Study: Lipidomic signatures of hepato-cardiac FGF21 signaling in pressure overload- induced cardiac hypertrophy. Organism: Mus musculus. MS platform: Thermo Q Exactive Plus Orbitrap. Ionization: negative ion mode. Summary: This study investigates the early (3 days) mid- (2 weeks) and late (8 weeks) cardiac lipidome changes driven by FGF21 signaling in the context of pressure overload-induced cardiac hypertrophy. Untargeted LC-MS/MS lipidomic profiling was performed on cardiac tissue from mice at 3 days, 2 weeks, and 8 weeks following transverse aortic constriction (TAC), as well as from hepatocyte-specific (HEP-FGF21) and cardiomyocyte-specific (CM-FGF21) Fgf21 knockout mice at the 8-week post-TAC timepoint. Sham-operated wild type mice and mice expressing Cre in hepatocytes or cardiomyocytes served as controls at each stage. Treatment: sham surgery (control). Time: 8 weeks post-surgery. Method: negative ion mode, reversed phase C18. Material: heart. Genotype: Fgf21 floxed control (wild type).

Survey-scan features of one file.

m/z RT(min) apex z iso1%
267.0062 5.00 8.1e4 - -
413.0257 5.00 7.9e4 - -
212.9972 5.00 7.2e4 - -
742.6324 5.00 6.6e4 - -
196.8779 5.00 6.3e4 - -
679.0589 5.00 6.0e4 - -
232.9838 5.00 5.9e4 - -
305.0230 5.02 7.9e4 - -
336.9935 5.02 7.2e4 - -
245.0040 5.02 7.1e4 - -
561.0370 5.02 7.0e4 - -
166.8899 5.02 6.3e4 - -
459.0276 5.02 6.1e4 - -
391.0025 5.02 5.9e4 - -
762.6007 5.03 2.0e5 - -
169.0070 5.03 9.1e4 - -
511.0399 5.03 7.5e4 - -
340.8598 5.03 7.3e4 - -
417.0176 5.03 7.1e4 - -
609.0382 5.03 6.9e4 - -
342.8555 5.04 1.3e5 - -
405.0173 5.04 9.9e4 - -
207.0045 5.04 6.4e4 - -
597.0552 5.04 6.1e4 - -
379.0211 5.04 5.8e4 - -
909.5509 5.05 1.4e5 1 46
235.1448 5.05 8.8e4 - -
230.9876 5.05 6.3e4 - -
657.0564 5.06 6.1e4 - -
806.5353 5.07 1.3e5 - -
226.9942 5.07 8.4e4 - -
836.5249 5.09 2.6e5 1 81
212.9101 5.09 1.1e5 - -
776.5358 5.09 7.0e4 - -
227.9066 5.11 8.1e4 - -
308.9980 5.11 5.9e4 - -
423.0080 5.11 5.8e4 - -
816.5195 5.12 1.4e5 1 59
719.4878 5.12 6.8e4 - -
198.8635 5.14 1.2e5 - -
198.9034 5.14 1.0e5 - -
226.9086 5.14 8.6e4 - -
359.8462 5.14 8.3e4 - -
371.0152 5.14 8.2e4 - -
332.9984 5.14 5.8e4 - -
199.8502 5.15 3.7e5 - -
245.8946 5.15 3.4e5 - -
244.8970 5.15 2.9e5 - -
258.9008 5.15 1.9e5 - -
765.5771 5.15 1.5e5 1 44
864.5775 5.15 1.3e5 1 80
243.9057 5.15 1.2e5 - -
259.0009 5.15 1.0e5 - -
183.9162 5.15 1.0e5 - -
228.9052 5.15 9.4e4 - -
217.8776 5.15 7.3e4 - -
183.8551 5.15 7.1e4 - -
182.9183 5.15 6.9e4 - -
304.8660 5.15 6.6e4 - -
247.8237 5.15 6.6e4 - -
985.4762 5.17 9.1e4 1 59
950.5229 5.17 7.4e4 - -
293.1792 5.17 6.3e4 - -
201.8581 5.18 2.6e5 - -
878.5925 5.18 1.8e5 1 62
895.5356 5.18 1.2e5 1 39
178.8577 5.18 1.1e5 - -
840.6225 5.18 8.8e4 - -
853.5355 5.18 8.0e4 - -
808.5142 5.18 7.5e4 - -
950.5924 5.18 7.2e4 - -
321.0180 5.18 6.8e4 - -
216.8531 5.20 1.2e5 - -
221.1289 5.20 1.2e5 - -
202.9929 5.20 9.3e4 - -
333.0183 5.20 7.1e4 - -
243.8239 5.21 3.4e5 - -
924.5772 5.21 1.0e5 1 74
200.8504 5.21 8.1e4 - -
571.0406 5.21 5.8e4 - -
309.1746 5.21 5.8e4 - -
240.8249 5.22 3.6e5 - -
244.8228 5.22 3.3e5 - -
334.8555 5.22 1.8e5 - -
333.8565 5.22 1.7e5 - -
832.5503 5.22 1.4e5 - -
335.8566 5.22 1.3e5 - -
338.8580 5.22 1.1e5 - -
205.8770 5.22 9.9e4 - -
201.8791 5.22 6.8e4 - -
675.0467 5.22 6.3e4 - -
769.5030 5.24 3.4e5 1 51
336.8562 5.24 2.7e5 - -
764.5245 5.24 2.1e5 1 45
330.8575 5.24 2.0e5 - -
777.4723 5.24 1.6e5 1 50
207.8777 5.24 1.3e5 - -
210.8477 5.24 1.2e5 - -
323.0136 5.24 1.1e5 - -
204.8781 5.24 7.8e4 - -
208.8481 5.24 7.6e4 - -
230.9879 5.24 7.6e4 - -
212.8449 5.24 7.5e4 - -
369.0362 5.24 7.4e4 - -
815.5620 5.24 7.2e4 - -
809.5545 5.24 7.1e4 - -
423.0081 5.24 7.0e4 - -
559.0212 5.24 6.9e4 - -
284.9970 5.24 6.5e4 - -
451.0025 5.24 6.1e4 - -
701.5847 5.24 6.1e4 - -
525.0188 5.24 6.1e4 - -
302.8652 5.24 5.8e4 - -
178.8576 5.26 4.0e5 - -
936.4402 5.26 3.4e5 1 39
177.8588 5.26 3.1e5 - -
920.4397 5.26 2.1e5 1 57
206.8499 5.26 2.0e5 - -
211.8492 5.26 1.2e5 - -
161.9123 5.26 9.0e4 - -
726.6455 5.26 8.7e4 - -
601.0308 5.26 6.2e4 - -
413.0258 5.26 6.2e4 - -
609.0382 5.26 6.0e4 - -
533.0425 5.26 5.9e4 - -
384.9941 5.26 5.9e4 - -
327.1806 5.26 5.8e4 - -
174.8598 5.27 3.4e5 - -
212.8486 5.27 2.7e5 - -
934.4397 5.27 2.6e5 - -
179.8590 5.27 2.1e5 - -
182.8605 5.27 2.1e5 - -
176.8582 5.27 1.9e5 - -
182.8555 5.27 1.8e5 - -
902.4287 5.27 1.8e5 - -
209.8490 5.27 1.7e5 - -
884.4399 5.27 1.2e5 - -
214.8457 5.27 1.0e5 - -
365.0247 5.27 8.9e4 - -
317.0067 5.27 8.4e4 - -
159.0551 5.27 8.3e4 - -
211.8461 5.27 7.8e4 - -
184.8576 5.27 6.3e4 - -
565.0124 5.27 6.1e4 - -
481.3325 5.27 6.0e4 - -
958.3902 5.29 2.7e5 1 64
854.4955 5.29 2.3e5 1 38
746.6148 5.29 2.0e5 - -
756.4973 5.29 1.6e5 1 47
808.5508 5.29 1.5e5 - -
214.8507 5.29 1.3e5 - -
349.0132 5.29 9.2e4 - -
204.9886 5.29 8.5e4 - -
495.0284 5.29 8.3e4 - -
381.0199 5.29 8.2e4 - -
182.9864 5.29 7.7e4 - -
181.8561 5.29 5.9e4 - -
180.8548 5.30 1.2e5 - -
389.0062 5.30 8.7e4 - -
579.0278 5.30 8.4e4 - -
589.0318 5.30 7.7e4 - -
399.0101 5.30 7.4e4 - -
555.0292 5.30 6.5e4 - -
549.0373 5.30 6.1e4 - -
303.0073 5.30 5.8e4 - -
883.5349 5.31 3.1e5 1 64
725.6419 5.31 2.1e5 - -
795.5185 5.31 1.4e5 1 55
867.5510 5.31 1.0e5 - -
179.8559 5.31 1.0e5 - -
964.5382 5.31 9.9e4 1 57
999.4907 5.31 9.8e4 - -
224.9977 5.31 8.7e4 - -
150.8882 5.31 8.5e4 - -
264.9907 5.31 7.9e4 - -
279.1637 5.31 7.7e4 - -
545.0253 5.31 7.3e4 - -
251.1400 5.31 7.2e4 - -
557.0251 5.31 6.9e4 - -
559.0411 5.31 6.4e4 - -
171.0188 5.31 6.4e4 - -
925.4090 5.31 6.1e4 - -
483.0454 5.31 6.0e4 - -
573.0375 5.31 6.0e4 - -
946.4546 5.33 8.0e4 - -
262.9950 5.33 7.6e4 - -
840.5325 5.33 7.1e4 - -
605.0436 5.33 6.7e4 - -
599.0347 5.33 6.6e4 - -
269.0019 5.33 6.3e4 - -
463.0225 5.33 5.9e4 - -
657.0563 5.33 7.3e4 - -
744.4981 5.35 1.5e5 - -
515.0519 5.35 6.0e4 - -
515.0149 5.35 5.8e4 - -
865.5787 5.36 9.1e4 - -
474.2863 5.36 7.9e4 - -
625.0498 5.36 5.9e4 - -
834.5667 5.37 2.0e5 - -
228.9052 5.37 8.9e4 - -
543.0464 5.37 7.5e4 - -
289.0117 5.37 7.4e4 - -
245.0041 5.37 7.4e4 - -
353.0246 5.37 6.7e4 - -
253.1193 5.37 6.5e4 - -
368.9996 5.37 6.3e4 - -
199.8501 5.39 3.0e5 - -
859.5353 5.39 2.6e5 1 41
839.6194 5.39 1.5e5 - -
219.1133 5.39 1.2e5 - -
431.0164 5.39 7.1e4 - -
686.4772 5.39 6.8e4 - -
297.1465 5.39 6.4e4 - -
308.9980 5.39 6.4e4 - -
234.9995 5.41 7.6e4 - -
156.0653 5.41 6.7e4 - -
201.8581 5.42 2.5e5 - -
248.8257 5.42 2.1e5 - -
258.9008 5.42 2.0e5 - -
334.8555 5.42 1.9e5 - -
218.9880 5.42 1.2e5 - -
200.8504 5.42 7.3e4 - -
230.9874 5.42 5.8e4 - -
245.8946 5.44 3.3e5 - -
244.8970 5.44 3.1e5 - -
864.5679 5.44 2.6e5 - -
778.5695 5.44 1.6e5 1 38
198.8635 5.44 1.5e5 - -
198.9034 5.44 1.3e5 - -
217.8777 5.44 8.6e4 - -
304.8659 5.44 6.0e4 - -
199.8502 5.45 3.7e5 - -
776.5243 5.45 2.0e5 1 50
845.4287 5.45 1.4e5 - -
835.5701 5.45 1.2e5 - -
161.9124 5.45 8.2e4 - -
197.0022 5.45 8.1e4 - -
240.9111 5.45 6.3e4 - -
746.6145 5.47 1.0e5 - -
890.5933 5.47 7.7e4 - -
849.5486 5.47 6.7e4 - -
315.0077 5.47 6.1e4 - -
176.0706 5.48 6.5e4 - -
281.0055 5.48 6.0e4 - -
844.5962 5.49 2.7e5 - -
162.8872 5.49 8.3e4 - -
455.0145 5.49 6.3e4 - -
421.0122 5.49 6.2e4 - -
817.5367 5.50 6.8e4 - -
186.1125 5.51 1.7e5 - -
341.8578 5.51 7.9e4 - -
172.0968 5.53 3.9e5 1 9
974.4918 5.53 1.2e5 - -
643.0409 5.53 6.9e4 - -
726.6460 5.53 6.1e4 - -
843.5519 5.54 1.9e5 1 51
975.4910 5.54 1.7e5 1 78
766.5405 5.54 1.6e5 1 63
894.5495 5.54 1.1e5 - -
816.5338 5.54 9.9e4 - -
747.6106 5.54 8.5e4 - -
836.5242 5.54 7.6e4 - -
363.0093 5.54 6.2e4 - -
453.0182 5.54 6.1e4 - -
629.0251 5.54 6.0e4 - -
804.5772 5.54 5.8e4 - -
940.5385 5.55 1.5e5 1 73
866.5354 5.55 8.9e4 - -
885.5511 5.56 1.5e5 1 49
796.5146 5.56 1.4e5 1 56
300.9918 5.56 7.0e4 - -
226.9087 5.58 7.3e4 - -
712.4930 5.59 3.1e5 1 43
808.5147 5.59 1.0e5 - -
224.9950 5.59 6.6e4 - -
773.5252 5.59 6.0e4 - -
888.5776 5.60 6.8e4 1 79
184.8629 5.60 6.6e4 - -
832.5509 5.64 1.6e5 1 57
243.9529 5.64 8.8e4 - -
349.8171 5.64 6.9e4 - -
248.8257 5.65 2.9e5 - -
274.8960 5.65 7.8e4 - -
206.8500 5.65 7.3e4 - -
302.8653 5.65 6.3e4 - -
897.5511 5.65 6.0e4 - -
776.5213 5.67 3.0e5 1 73
183.9162 5.67 1.7e5 - -
911.4385 5.67 7.4e4 - -
330.8576 5.68 2.5e5 - -
217.8776 5.68 1.4e5 - -
205.8770 5.68 9.5e4 - -
569.0242 5.68 5.8e4 - -
245.8946 5.69 4.0e5 - -
926.5930 5.69 1.8e5 - -
216.8531 5.69 1.6e5 - -
359.8461 5.69 1.0e5 - -
171.8842 5.69 9.5e4 - -
202.8564 5.69 9.2e4 - -
201.8791 5.69 8.4e4 - -
240.9112 5.69 8.2e4 - -
247.8238 5.69 7.6e4 - -
823.6248 5.69 7.2e4 - -
301.8664 5.69 6.9e4 - -
242.8233 5.71 3.1e5 - -
333.8566 5.71 2.9e5 - -
822.5304 5.71 2.5e5 1 73
335.8568 5.71 1.9e5 - -
332.8560 5.71 1.7e5 - -
207.8778 5.71 1.3e5 - -
304.8660 5.71 1.0e5 - -
182.8556 5.71 6.9e4 - -
784.5509 5.71 6.8e4 - -
183.8551 5.71 6.3e4 - -
334.8556 5.73 3.0e5 - -
198.9034 5.73 2.7e5 - -
258.9008 5.73 2.6e5 - -
839.5648 5.73 2.0e5 - -
243.9057 5.73 1.7e5 - -
198.8635 5.73 1.6e5 - -
227.9066 5.73 1.5e5 - -
178.8577 5.73 1.3e5 - -
259.9010 5.73 8.9e4 - -
197.8557 5.73 8.2e4 - -
166.0861 5.73 8.0e4 - -
182.9183 5.73 7.1e4 - -
176.8582 5.73 7.1e4 - -
215.8453 5.73 6.9e4 - -
150.8883 5.73 6.8e4 - -
247.8922 5.73 6.7e4 - -
220.9837 5.73 6.7e4 - -
218.1292 5.73 6.6e4 - -
201.8582 5.74 3.5e5 - -
927.5967 5.74 1.1e5 - -
230.9881 5.74 7.3e4 - -
773.5350 5.74 6.9e4 - -
298.8668 5.74 5.9e4 - -
403.0216 5.74 5.8e4 - -
244.9169 5.74 5.8e4 - -
309.1746 5.75 6.8e4 - -
209.0035 5.75 6.2e4 - -
843.5932 5.77 4.0e5 - -
820.5508 5.77 3.3e5 1 50
342.8556 5.77 1.3e5 - -
733.5028 5.77 1.2e5 - -
845.5988 5.77 1.0e5 - -
212.9973 5.77 8.0e4 - -
840.5678 5.77 6.3e4 - -
866.5929 5.78 2.3e5 1 47
763.6040 5.78 9.8e4 - -
803.5422 5.78 8.0e4 - -
219.0044 5.78 7.0e4 - -
200.9972 5.80 9.4e4 - -
231.0046 5.80 6.1e4 - -
999.4912 5.81 2.4e5 - -
902.5931 5.81 2.4e5 1 45
451.0392 5.81 6.7e4 - -
245.0041 5.81 6.6e4 - -
537.0179 5.81 6.4e4 - -
206.9416 5.82 2.9e5 - -
383.0153 5.82 1.0e5 - -
235.1084 5.82 9.8e4 - -
729.4710 5.84 1.6e5 - -
178.9764 5.86 1.2e5 - -
687.5450 5.87 3.0e5 - -
178.8871 5.87 2.4e5 - -
180.9721 5.87 2.2e5 - -
834.5672 5.87 1.9e5 - -
764.5138 5.87 1.7e5 - -
175.8875 5.87 1.7e5 - -
849.7465 5.87 1.3e5 - -
206.9716 5.87 1.2e5 - -
497.0245 5.87 7.9e4 - -
221.8779 5.88 3.5e5 - -
236.9298 5.88 2.1e5 - -
918.5475 5.88 2.0e5 - -
172.8884 5.88 1.8e5 - -
709.6465 5.88 1.5e5 - -
1001.4942 5.88 1.5e5 - -
726.6452 5.88 1.3e5 - -
305.0230 5.88 1.0e5 - -
229.0088 5.88 9.8e4 - -
160.8848 5.90 3.7e5 - -
157.8839 5.90 3.4e5 - -
218.8769 5.90 2.6e5 - -
712.4926 5.90 1.9e5 - -
243.0771 5.90 1.8e5 - -
694.4818 5.90 1.7e5 - -
802.5386 5.90 1.6e5 - -
176.8864 5.90 1.6e5 - -
163.8879 5.90 1.6e5 - -
154.9728 5.90 1.5e5 - -
327.2331 5.90 1.4e5 - -
180.8891 5.90 1.3e5 - -
255.2325 5.90 1.3e5 - -
180.9883 5.90 1.1e5 - -
792.5261 5.90 1.1e5 - -
447.0276 5.90 9.8e4 - -
479.0334 5.90 9.7e4 - -
238.9318 5.90 8.8e4 - -
